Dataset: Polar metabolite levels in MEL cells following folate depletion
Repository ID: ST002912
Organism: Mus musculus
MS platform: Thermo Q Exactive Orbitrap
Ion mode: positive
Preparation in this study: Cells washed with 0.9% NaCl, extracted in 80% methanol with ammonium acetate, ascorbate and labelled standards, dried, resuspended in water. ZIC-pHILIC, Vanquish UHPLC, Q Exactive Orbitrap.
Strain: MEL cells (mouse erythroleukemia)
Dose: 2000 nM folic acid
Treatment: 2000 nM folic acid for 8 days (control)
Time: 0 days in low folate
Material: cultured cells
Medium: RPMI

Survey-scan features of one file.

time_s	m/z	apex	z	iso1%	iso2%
102	84.620	2.3e6	-	-	-
102	84.396	1.9e6	-	-	-
102	676.489	1.7e6	1	49	-
102	690.541	1.7e6	1	36	-
102	431.383	1.7e6	1	33	3
102	830.568	1.6e6	-	-	-
102	87.511	1.6e6	-	-	-
102	778.537	1.6e6	-	-	-
102	692.521	1.5e6	-	-	-
102	742.536	1.4e6	1	50	-
102	748.546	1.3e6	-	-	-
102	78.279	1.1e6	-	-	-
102	792.551	1.0e6	1	42	-
102	338.341	2.9e6	1	28	-
103	399.250	3.2e7	1	20	3
103	444.308	1.1e7	1	21	3
103	703.573	3.0e6	-	-	-
103	702.506	1.9e6	-	-	-
103	650.438	1.7e6	-	-	-
103	716.521	1.3e6	1	46	-
103	811.665	1.1e6	-	-	-
103	84.283	1.0e6	-	-	-
103	802.593	9.5e5	1	52	-
103	690.505	9.3e5	-	-	-
104	434.383	1.2e6	1	29	-
104	676.455	1.0e6	-	-	-
104	472.339	9.3e5	-	-	-
105	376.258	9.0e6	1	27	-
105	352.320	1.1e6	1	23	-
105	462.414	1.1e6	1	23	-
105	336.325	9.3e5	1	21	-
106	393.285	4.8e7	1	23	3
106	421.316	2.7e7	1	25	3
106	436.399	4.4e6	1	24	4
106	408.367	3.9e6	1	26	-
106	450.351	1.3e6	1	12	-
106	391.341	1.6e6	1	22	-
106	399.394	9.9e5	1	28	-
107	380.336	1.3e6	-	-	-
107	449.348	4.9e6	-	-	-
109	343.187	1.8e6	1	19	-
109	81.393	1.2e6	-	-	-
109	550.350	1.1e6	-	-	-
109	704.577	9.7e5	-	-	-
109	360.180	8.7e5	1	28	-
109	359.203	2.0e6	-	-	-
109	391.229	1.7e6	1	20	-
110	299.161	5.4e6	1	14	-
110	344.219	2.8e6	1	15	-
110	84.507	1.4e6	-	-	-
110	358.200	8.8e5	-	-	-
112	228.149	1.1e6	-	-	-
112	813.682	9.0e5	-	-	-
113	522.355	1.2e7	-	-	-
113	524.371	5.7e6	1	26	-
113	508.375	2.2e6	-	-	-
113	510.392	1.1e6	-	-	-
114	228.195	4.5e6	-	-	-
114	158.154	1.2e6	-	-	-
114	288.289	9.5e5	-	-	-
116	496.339	2.4e7	1	26	5
116	482.360	6.6e6	1	23	5
116	331.204	5.3e6	1	22	4
116	494.323	4.2e6	-	-	-
116	523.358	3.4e6	-	-	-
116	273.253	2.4e6	1	20	-
116	214.180	1.0e6	-	-	-
116	480.308	9.7e5	-	-	-
117	217.107	3.0e6	1	11	-
117	234.133	9.7e5	-	-	-
117	262.164	9.1e5	1	19	-
117	564.358	8.9e5	-	-	-
119	230.211	3.4e6	1	14	-
119	272.131	2.9e6	1	14	5
119	251.185	1.2e6	-	-	-
119	317.188	1.2e6	-	-	-
119	495.327	1.1e6	-	-	-
119	520.336	1.2e6	1	31	-
120	204.105	1.1e6	-	-	-
120	225.196	8.2e5	-	-	-
122	468.308	2.0e6	1	28	3
122	476.306	1.7e6	1	21	-
122	275.269	1.3e6	-	-	-
122	216.195	1.3e6	-	-	-
123	301.284	1.2e6	1	18	-
123	432.280	1.8e6	1	23	-
124	244.190	8.8e6	1	14	-
124	289.248	7.5e6	1	16	2
124	226.180	5.5e6	1	15	-
124	300.289	4.5e6	-	-	-
124	343.295	2.3e6	1	27	-
124	146.117	1.7e6	-	-	-
124	172.133	1.3e6	-	-	-
124	180.102	1.2e6	-	-	-
125	388.253	2.8e6	1	17	-
126	124.087	1.7e6	-	-	-
127	344.227	3.6e6	1	16	3
127	212.164	1.3e6	-	-	-
127	301.293	8.5e5	-	-	-
129	275.232	1.4e6	1	14	-
129	135.101	1.2e6	-	-	-
129	164.074	1.0e6	-	-	-
129	245.186	9.5e5	-	-	-
130	272.258	9.6e5	1	20	-
130	230.175	9.1e5	-	-	-
130	328.232	8.2e5	1	14	-
130	478.301	8.2e5	1	24	-
130	300.201	3.7e6	1	13	15
130	283.175	1.1e6	1	18	-
130	380.255	1.0e6	1	18	-
132	275.142	6.6e6	1	13	3
132	256.175	6.1e6	1	10	3
132	243.099	2.5e6	-	-	-
132	218.084	2.1e6	-	-	-
132	362.253	1.1e6	1	11	-
132	284.206	2.7e6	1	13	4
132	287.232	9.6e5	1	15	-
133	239.149	1.0e7	1	10	2
133	284.196	1.5e6	1	13	-
133	192.159	1.3e6	-	-	-
139	212.149	1.2e6	-	-	-
140	195.123	1.5e7	1	9	1
140	240.180	2.7e6	1	11	-
145	74.096	2.1e6	-	-	-
145	114.091	1.7e6	1	7	-
146	215.978	4.2e6	1	8	9
146	261.036	1.4e6	1	11	8
146	233.004	1.0e6	-	-	-
146	333.334	9.1e5	-	-	-
152	332.331	3.4e6	-	-	-
161	151.096	8.9e6	1	7	-
161	168.123	3.6e6	1	6	-
161	196.154	1.8e6	1	9	-
164	206.138	4.2e6	1	9	-
165	298.096	2.5e6	-	-	-
168	130.086	3.5e6	1	5	-
175	202.180	1.7e6	-	-	-
180	187.053	1.7e6	-	-	-
180	124.087	8.7e5	-	-	-
184	123.055	3.4e7	1	6	-
190	170.092	3.6e6	1	8	2
190	355.063	1.6e6	-	-	-
212	170.081	5.4e6	-	-	-
216	170.081	1.6e7	-	-	-
218	232.154	2.6e6	-	-	-
218	139.050	1.7e6	1	9	-
218	121.040	1.3e6	1	7	-
221	170.081	1.9e7	1	8	1
221	118.123	1.0e6	1	9	-
221	152.071	9.3e5	-	-	-
228	168.065	1.3e6	1	9	-
228	150.112	1.1e6	-	-	-
234	124.087	1.6e6	-	-	-
260	144.982	9.1e5	-	-	-
269	220.118	1.0e7	1	9	-
269	134.027	2.1e6	1	6	8
270	245.095	1.4e6	-	-	-
276	218.138	1.1e6	-	-	-
278	281.099	2.7e6	-	-	-
278	210.133	1.1e6	1	10	-
279	117.085	2.4e7	1	4	-
280	233.162	1.4e6	1	8	-
280	215.139	1.3e6	-	-	-
285	241.154	1.6e6	1	15	-
292	166.086	1.4e7	1	11	-
292	120.081	4.5e6	-	-	-
292	172.106	2.9e6	-	-	-
296	176.113	3.5e7	-	-	-
296	129.105	7.7e6	-	-	-
296	175.110	2.7e6	-	-	-
312	144.982	8.9e5	-	-	-
318	112.050	1.2e6	1	5	-
318	137.046	1.1e6	-	-	-
320	142.063	1.4e6	-	-	-
323	132.102	9.3e6	-	-	-
330	133.105	1.6e6	-	-	-
331	162.076	3.2e6	-	-	-
334	139.119	1.8e7	-	-	-
336	144.982	8.9e5	-	-	-
337	74.096	1.6e6	-	-	-
337	92.110	1.1e6	-	-	-
344	216.098	1.1e6	-	-	-
346	74.096	1.4e6	-	-	-
346	130.050	1.4e6	-	-	-
347	204.123	3.1e6	1	10	-
349	182.165	1.0e6	-	-	-
350	130.159	2.2e6	-	-	-
350	130.050	1.7e6	-	-	-
350	116.071	1.1e6	-	-	-
351	112.050	3.1e6	-	-	-
354	162.076	5.0e7	1	7	-
354	130.050	2.1e6	1	6	-
354	133.105	1.2e6	-	-	-
356	74.096	1.5e6	-	-	-
356	115.123	1.2e6	-	-	-
357	127.061	7.4e6	1	5	-
357	112.050	3.7e6	1	5	-
357	145.049	1.4e6	1	8	-
359	86.096	5.4e6	-	-	-
360	115.123	1.3e6	-	-	-
